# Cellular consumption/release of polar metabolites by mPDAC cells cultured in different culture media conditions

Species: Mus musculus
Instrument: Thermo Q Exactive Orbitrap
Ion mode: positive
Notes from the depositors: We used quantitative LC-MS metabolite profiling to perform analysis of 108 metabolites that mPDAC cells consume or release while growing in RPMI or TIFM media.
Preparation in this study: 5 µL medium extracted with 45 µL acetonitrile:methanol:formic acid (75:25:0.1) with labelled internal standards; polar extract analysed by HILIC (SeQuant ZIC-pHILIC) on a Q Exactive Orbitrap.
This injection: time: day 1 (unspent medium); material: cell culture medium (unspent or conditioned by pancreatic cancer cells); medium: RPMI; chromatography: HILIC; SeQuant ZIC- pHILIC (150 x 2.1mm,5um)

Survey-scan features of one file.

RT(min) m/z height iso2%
8.35 305.035 6.8e4 -
8.35 328.013 6.5e4 -
8.35 174.149 6.4e4 -
8.35 147.081 5.7e4 -
8.35 174.113 5.5e4 -
8.35 335.158 5.2e4 -
8.35 300.202 4.8e4 -
8.37 315.159 2.9e5 -
8.37 130.087 1.1e5 -
8.37 276.145 7.4e4 -
8.37 213.160 7.2e4 -
8.37 262.125 6.9e4 -
8.37 240.171 6.6e4 -
8.37 172.153 6.6e4 -
8.37 119.082 6.1e4 -
8.37 106.972 4.4e4 -
8.37 246.171 4.4e4 -
8.39 104.075 1.3e5 -
8.39 105.068 5.6e4 -
8.39 171.121 4.9e4 -
8.41 282.119 1.2e5 -
8.41 292.153 6.7e4 -
8.41 383.218 6.6e4 -
8.41 194.045 4.6e4 -
8.43 226.141 1.0e5 -
8.43 136.097 7.1e4 -
8.43 171.138 6.0e4 -
8.43 354.337 5.3e4 -
8.43 127.051 4.7e4 -
8.43 153.078 4.2e4 -
8.45 221.126 6.2e5 -
8.45 272.182 4.0e4 -
8.47 169.137 5.7e5 -
8.47 162.113 4.7e5 -
8.47 310.311 1.1e5 -
8.47 181.100 9.3e4 -
8.47 104.076 5.2e4 -
8.47 158.118 5.0e4 -
8.47 171.105 4.7e4 -
8.47 243.135 4.3e4 -
8.47 278.212 4.2e4 -
8.47 133.106 4.1e4 -
8.49 384.158 2.7e5 -
8.49 196.119 8.3e4 -
8.49 230.125 7.6e4 -
8.49 125.091 6.2e4 -
8.51 415.212 2.0e5 -
8.51 326.197 5.3e4 -
8.51 192.160 4.1e4 -
8.53 146.118 5.9e4 -
8.53 229.094 5.2e4 -
8.53 452.395 4.5e4 -
8.55 240.176 1.3e5 -
8.55 233.114 1.3e5 -
8.55 251.076 6.4e4 -
8.55 299.157 4.3e4 -
8.55 600.851 4.2e4 -
8.55 468.390 4.1e4 -
8.57 141.079 4.6e4 -
8.57 203.140 4.1e4 -
8.59 295.173 1.9e5 -
8.59 192.087 6.0e4 -
8.59 950.826 5.9e4 -
8.59 401.888 5.8e4 -
8.59 610.264 5.6e4 -
8.59 401.172 4.7e4 -
8.59 212.150 4.7e4 -
8.59 205.098 4.4e4 -
8.61 223.157 3.3e5 -
8.61 203.053 2.2e5 -
8.61 182.132 1.3e5 -
8.61 147.023 5.8e4 -
8.61 168.097 4.9e4 -
8.61 553.919 4.2e4 -
8.61 244.080 4.2e4 -
8.61 257.223 4.1e4 -
8.61 318.301 4.0e4 -
8.63 176.092 2.8e5 -
8.63 277.200 2.0e5 -
8.63 330.171 1.4e5 -
8.63 342.203 1.1e5 -
8.63 398.173 9.9e4 -
8.63 168.946 7.2e4 -
8.63 92.071 5.2e4 -
8.63 206.046 4.2e4 -
8.63 234.918 4.2e4 -
8.65 175.108 1.8e5 -
8.65 318.130 1.2e5 -
8.65 104.067 1.1e5 -
8.65 161.097 9.4e4 -
8.65 228.098 6.4e4 -
8.65 227.133 5.0e4 -
8.65 104.107 4.3e4 -
8.65 350.089 4.2e4 -
8.67 106.087 5.9e5 -
8.67 180.116 3.3e5 -
8.67 372.292 2.4e5 -
8.67 164.067 1.1e5 -
8.67 285.225 9.2e4 -
8.67 348.178 8.6e4 -
8.67 255.147 6.2e4 -
8.67 294.119 5.9e4 -
8.67 244.064 5.5e4 -
8.67 122.820 4.5e4 -
8.67 131.118 4.1e4 -
8.69 254.163 6.3e5 -
8.69 170.067 5.3e5 -
8.69 149.027 3.4e5 -
8.69 150.113 1.4e5 -
8.69 171.078 1.2e5 -
8.69 172.070 1.2e5 -
8.69 173.093 1.0e5 -
8.69 226.181 9.7e4 -
8.69 238.072 9.3e4 -
8.69 292.085 9.0e4 -
8.69 310.096 8.1e4 -
8.69 256.082 8.0e4 -
8.69 215.034 7.5e4 -
8.69 76.031 7.3e4 -
8.69 186.650 6.6e4 -
8.69 237.129 6.1e4 -
8.69 292.103 5.3e4 -
8.69 330.203 4.6e4 -
8.69 136.062 4.3e4 -
8.69 153.041 4.2e4 -
8.69 164.137 4.1e4 -
8.69 82.048 4.0e4 -
8.71 188.036 2.9e5 -
8.71 280.166 1.9e5 -
8.71 322.911 1.1e5 -
8.71 171.063 9.3e4 -
8.71 243.109 8.6e4 -
8.71 226.083 7.5e4 -
8.71 159.566 6.9e4 -
8.71 157.170 6.4e4 -
8.71 399.892 6.2e4 -
8.71 156.040 5.6e4 -
8.71 157.081 4.6e4 -
8.71 408.369 4.3e4 -
8.73 171.077 1.2e5 -
8.73 149.111 5.8e4 -
8.73 144.928 5.7e4 -
8.73 253.160 5.2e4 -
8.73 229.119 4.1e4 -
8.75 190.050 4.7e4 -
8.75 395.167 4.6e4 -
8.75 388.343 4.3e4 -
8.75 451.217 4.1e4 -
8.77 105.074 5.9e5 -
8.77 156.077 5.3e5 -
8.77 128.954 4.6e5 -
8.77 252.140 2.1e5 -
8.77 360.324 4.4e4 -
8.79 162.097 1.4e5 -
8.79 234.118 1.2e5 -
8.79 261.139 9.8e4 -
8.79 123.041 6.0e4 -
8.79 394.353 5.0e4 -
8.79 211.170 4.4e4 -
8.79 103.956 4.0e4 -
8.81 139.018 1.4e5 -
8.81 229.130 7.5e4 -
8.81 299.204 5.8e4 -
8.81 203.103 5.3e4 -
8.81 122.027 5.3e4 -
8.81 163.076 4.3e4 -
8.81 211.089 4.1e4 -
8.83 146.082 3.3e5 -
8.83 178.123 2.0e5 -
8.83 400.888 1.7e5 -
8.83 217.111 1.3e5 -
8.83 150.634 1.1e5 -
8.83 319.172 8.3e4 -
8.83 208.128 5.9e4 -
8.83 266.127 5.9e4 -
8.83 638.268 5.2e4 -
8.83 154.117 4.9e4 -
8.85 168.077 5.2e5 6
8.85 289.153 4.1e5 -
8.85 180.087 1.7e5 -
8.85 300.260 1.4e5 -
8.85 211.130 1.1e5 -
8.85 280.154 8.9e4 -
8.85 522.873 5.0e4 -
8.85 154.087 5.0e4 -
8.85 74.060 4.4e4 -
8.85 152.102 4.3e4 -
8.87 136.043 3.2e5 -
8.87 247.129 1.0e5 -
8.87 174.097 1.0e5 -
8.87 189.088 8.5e4 -
8.87 198.190 5.8e4 -
8.87 241.130 4.8e4 -
8.87 192.144 4.8e4 -
8.87 396.917 4.3e4 -
8.89 231.146 4.6e5 -
8.89 212.114 1.3e5 -
8.89 147.077 1.0e5 -
8.89 263.135 1.0e5 -
8.91 283.141 2.0e5 -
8.91 357.135 1.4e5 -
8.91 289.135 5.0e4 -
8.93 301.151 1.2e5 -
8.93 253.079 1.1e5 -
8.93 337.135 6.5e4 -
8.93 173.104 4.9e4 -
8.95 291.119 7.8e4 -
8.95 183.116 7.6e4 -
8.95 90.055 7.5e4 -
8.95 380.869 4.6e4 -
8.97 205.069 8.1e4 -
8.97 727.933 4.3e4 -
8.97 171.121 4.1e4 -
8.99 320.167 5.6e5 -
8.99 722.979 1.0e5 -
8.99 376.898 9.5e4 52
8.99 226.108 8.6e4 -
8.99 726.972 6.3e4 -
8.99 583.174 4.5e4 -
8.99 718.984 4.4e4 -
8.99 424.090 4.0e4 -
9.01 687.203 2.4e5 -
9.01 716.026 2.4e5 -
9.01 720.020 2.1e5 -
9.01 714.028 1.3e5 -
9.01 722.017 1.1e5 -
9.01 720.981 8.6e4 -
9.01 950.823 6.1e4 -
9.01 686.199 5.3e4 -
9.01 233.107 4.6e4 -
9.03 718.023 2.5e5 -
9.03 724.014 6.8e4 -
9.05 343.006 4.5e4 -
9.05 159.561 4.5e4 -
9.05 239.150 4.1e4 -
9.07 552.061 8.5e4 -
9.09 313.984 6.9e4 -
9.11 871.078 5.4e4 -
9.11 285.047 4.9e4 -
9.13 707.076 1.5e5 -
9.13 338.051 1.2e5 -
9.13 353.233 1.1e5 -
9.13 874.074 1.0e5 70
9.13 340.048 9.7e4 -
9.13 721.055 9.3e4 -
9.13 446.054 8.4e4 -
9.13 872.077 7.8e4 -
9.13 336.054 7.7e4 -
9.13 226.069 7.3e4 -
9.13 497.060 6.5e4 -
9.13 499.058 6.1e4 -
9.13 79.229 6.0e4 -
9.13 554.058 5.7e4 -
9.13 444.057 5.6e4 -
9.13 177.044 5.5e4 -
9.13 605.064 5.3e4 -
9.13 342.045 4.8e4 -
9.13 555.057 4.0e4 -
9.15 873.076 1.0e5 -
9.15 553.060 6.6e4 -
9.15 198.011 5.7e4 -
9.15 79.451 4.9e4 -
9.15 79.007 4.9e4 -
9.15 501.055 4.8e4 -
9.15 607.061 4.5e4 -
9.17 551.063 5.0e4 -
9.19 246.098 1.2e5 -
9.21 283.122 3.5e5 -
9.21 179.104 1.3e5 -
9.21 303.075 9.7e4 -
9.21 304.068 6.6e4 -
9.23 227.125 5.7e5 -
9.23 219.098 4.3e5 -
9.23 172.097 1.2e5 -
9.23 139.087 1.1e5 -
9.23 193.095 1.0e5 -
9.23 308.092 1.0e5 -
9.23 135.067 9.7e4 -
9.23 330.171 8.9e4 -
9.23 265.112 8.0e4 -
9.23 153.078 7.5e4 -
9.25 136.079 4.3e5 -
9.25 212.113 4.3e5 -
9.25 254.116 2.6e5 -
9.25 285.169 2.4e5 -
9.25 236.105 2.0e5 -
9.25 204.056 1.8e5 -
9.25 271.142 1.5e5 -
9.25 245.083 1.4e5 -
9.25 238.119 1.3e5 -
9.25 262.145 1.2e5 -
9.25 252.145 1.1e5 -
9.25 178.109 1.1e5 -
9.25 250.100 9.5e4 -
9.25 422.104 9.4e4 -
9.25 149.024 7.8e4 -
9.25 310.171 7.6e4 -
9.25 319.162 7.4e4 -
9.25 310.238 7.1e4 -
9.25 280.154 6.1e4 -
9.25 304.076 5.9e4 -
9.25 219.027 5.4e4 -
9.25 304.101 4.6e4 -
9.27 300.120 2.9e5 -
9.27 212.085 2.6e5 -
9.27 149.115 2.2e5 -
9.27 175.091 1.7e5 -
9.27 347.213 1.7e5 -
9.27 295.115 1.2e5 -
9.27 323.001 8.8e4 -
9.27 348.171 8.2e4 -
9.27 90.074 7.6e4 -
9.27 328.107 7.4e4 -
9.29 129.104 1.7e5 -
9.29 120.078 1.5e5 -
9.29 164.030 1.5e5 -
9.29 306.182 1.3e5 -
9.29 281.031 1.3e5 -
9.29 235.081 1.1e5 -
9.29 406.987 1.0e5 -
9.31 385.004 4.8e5 -
9.31 308.116 1.9e5 -
9.31 209.073 1.5e5 -
9.31 112.087 1.4e5 -
9.31 225.124 1.1e5 -
9.31 107.608 1.0e5 -
9.31 119.642 7.6e4 -
9.33 159.566 2.9e5 -
9.33 201.137 2.9e5 -
9.33 261.122 2.8e5 -
9.33 247.141 2.7e5 -
9.33 195.122 2.3e5 -
9.33 121.063 2.0e5 -
9.33 80.948 1.7e5 -
9.33 163.108 1.3e5 -
9.33 490.122 1.1e5 -
9.33 264.054 9.0e4 -
9.35 156.066 6.0e5 -
9.35 214.100 3.7e5 -
9.35 158.078 1.9e5 -
9.35 424.007 1.7e5 -
9.35 638.335 1.1e5 -
9.35 79.115 8.7e4 -
9.35 85.206 7.0e4 -
9.37 156.060 6.0e5 -
9.37 162.092 5.4e5 -
9.37 488.179 4.5e5 -
9.37 77.070 2.1e5 -
9.37 331.154 2.1e5 -
9.37 358.198 2.1e5 -
9.37 120.080 1.9e5 -
9.37 315.160 1.7e5 -
9.37 307.114 1.4e5 -
9.37 162.116 1.3e5 -
9.37 903.642 1.2e5 -
9.37 150.225 1.1e5 -
9.37 85.058 1.0e5 -
9.39 82.053 6.0e5 -
9.39 120.061 5.5e5 -
9.39 164.102 4.5e5 -
9.39 248.125 3.3e5 -
9.39 259.141 3.1e5 -
9.39 93.045 1.9e5 -
9.39 469.810 1.7e5 -
9.39 204.118 1.6e5 -
9.39 150.386 1.2e5 -
9.39 85.227 1.1e5 -
9.39 72.699 9.7e4 -
9.41 105.074 4.9e5 -
9.41 184.079 4.1e5 -
9.41 136.043 2.8e5 -
9.41 86.066 2.2e5 -
9.41 168.096 1.9e5 -
9.41 238.181 1.7e5 -
9.41 103.087 1.3e5 -
9.41 506.438 1.0e5 -
9.43 191.111 3.3e5 -
9.43 364.985 2.2e5 -
9.43 97.533 1.6e5 -
9.43 487.183 1.6e5 -
9.43 312.403 1.4e5 -
9.43 675.137 1.2e5 -
9.43 117.451 1.1e5 -
9.45 156.088 5.6e5 -
9.45 156.091 4.6e5 -
9.45 323.154 3.3e5 -
9.45 181.100 2.9e5 -
9.45 188.500 1.9e5 -
9.45 268.104 1.8e5 -
9.45 413.084 1.3e5 -
9.45 88.810 1.3e5 -
9.45 111.505 1.2e5 -
9.45 78.775 9.4e4 -
9.47 344.115 4.6e5 -
9.47 300.169 3.5e5 -
9.47 236.099 1.9e5 -
9.47 127.007 1.5e5 -
9.47 109.253 1.5e5 -
9.47 130.864 1.4e5 -
9.49 95.061 3.6e5 -
